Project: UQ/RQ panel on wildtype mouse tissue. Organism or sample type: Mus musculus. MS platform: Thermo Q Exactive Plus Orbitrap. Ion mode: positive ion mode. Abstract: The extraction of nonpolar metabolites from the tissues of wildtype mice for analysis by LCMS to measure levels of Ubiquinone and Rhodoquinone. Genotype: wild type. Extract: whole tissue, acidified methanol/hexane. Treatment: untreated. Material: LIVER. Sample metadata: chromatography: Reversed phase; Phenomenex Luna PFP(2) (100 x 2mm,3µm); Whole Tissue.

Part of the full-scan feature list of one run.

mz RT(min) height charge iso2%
876.805 7.52 1.5e5 - -
897.735 7.55 3.7e5 1 27
877.813 7.56 8.5e4 - -
871.723 7.63 1.1e5 1 26
855.754 7.64 9.9e4 1 -
907.684 7.68 7.1e4 - -
615.573 8.10 6.5e4 - -
923.758 8.15 7.1e4 - -
909.691 8.16 1.6e5 - -
881.674 8.17 5.7e4 - -
615.586 8.23 5.4e4 - -
951.785 8.23 7.2e4 - -
935.711 8.24 7.4e4 - -
783.723 8.26 6.5e4 - -
935.686 8.32 6.8e4 - -
926.772 8.33 7.1e4 - -
925.770 8.34 1.1e5 - -
923.758 8.37 6.5e4 - -
909.701 8.38 1.2e5 - -
615.572 8.38 5.6e4 - -
615.585 8.41 5.2e4 - -
899.755 8.48 5.4e4 1 -
615.573 8.55 5.7e4 - -
923.758 8.58 7.2e4 1 -
615.586 8.61 5.2e4 - -
615.573 8.81 5.6e4 - -
923.760 8.97 6.2e4 - -
615.573 8.99 5.6e4 - -
615.574 9.15 7.8e4 - -
923.759 9.19 7.6e4 1 -
615.585 9.47 5.8e4 - -
909.694 9.54 2.2e5 1 -
907.678 9.54 1.6e5 1 -
935.712 9.54 1.3e5 1 -
883.678 9.54 1.2e5 - -
913.716 9.54 1.1e5 1 -
933.696 9.54 9.5e4 1 -
923.758 9.54 8.0e4 - -
881.653 9.54 8.0e4 1 -
905.657 9.54 7.4e4 1 -
889.679 9.54 7.0e4 - -
931.682 9.54 7.0e4 1 -
886.702 9.54 5.4e4 - -
615.574 9.70 8.4e4 - -
828.555 9.70 5.8e4 1 -
610.619 9.71 6.1e4 - -
832.591 9.71 1.2e5 1 -
738.508 9.71 1.8e6 1 -
762.488 9.71 3.1e5 1 -
814.534 9.71 1.7e5 - -
777.524 9.71 1.3e5 - -
780.555 9.71 1.2e5 - -
833.432 9.71 9.6e4 - -
816.539 9.71 5.3e4 - -
788.504 9.71 4.5e5 1 -
787.607 9.71 2.8e5 - -
770.571 9.71 2.8e5 1 26
769.556 9.71 2.6e5 - -
744.556 9.71 2.2e5 1 -
752.528 9.71 1.9e5 - -
795.410 9.71 1.3e5 1 45
750.510 9.71 1.1e5 1 -
808.925 9.71 8.5e4 - -
809.438 9.71 8.4e4 - -
783.579 9.72 2.3e5 - -
980.371 9.72 1.5e5 1 38
779.973 9.72 1.2e5 - -
808.443 9.72 9.7e4 - -
610.741 9.72 7.8e4 2 -
845.432 9.72 5.6e4 - -
776.519 9.72 2.7e5 - -
863.486 9.72 7.8e4 - -
970.369 9.73 4.4e5 1 24
854.462 9.73 8.7e4 - -
895.399 9.73 7.5e4 - -
889.410 9.73 7.4e4 - -
962.334 9.73 6.4e4 - -
880.472 9.73 5.8e4 - -
957.358 9.73 5.3e4 - -
944.371 9.73 5.3e4 - -
900.917 9.73 6.9e4 - -
896.916 9.73 6.2e4 - -
935.423 9.73 1.5e5 1 50
894.426 9.73 6.0e4 - -
780.470 9.73 5.4e4 - -
938.405 9.73 5.4e4 2 -
969.369 9.73 1.3e5 - -
777.011 9.73 7.5e4 1 -
930.407 9.73 6.6e4 - -
910.415 9.73 5.9e4 - -
973.374 9.73 5.4e4 - -
887.919 9.73 5.2e4 - -
996.381 9.73 5.1e4 1 -
821.441 9.74 2.3e6 1 -
821.942 9.74 6.5e5 1 15
834.451 9.74 1.9e5 - -
803.964 9.74 1.3e5 2 -
960.336 9.74 1.2e5 1 -
814.525 9.74 1.2e5 - -
819.932 9.74 1.0e5 - -
